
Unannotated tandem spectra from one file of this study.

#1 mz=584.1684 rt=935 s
VS above 60% of base peak: 512.2158
S 25-60%: 513.2177 548.1924
M 5-25%: 232.0982 468.1906 482.2051 514.2229 549.1963 550.1906
W below 5%: 149.0350 188.1076 223.0841 249.1070 318.1452 336.1573 389.1817 419.1927 469.1860 483.2056 494.2053 551.1941 584.1693
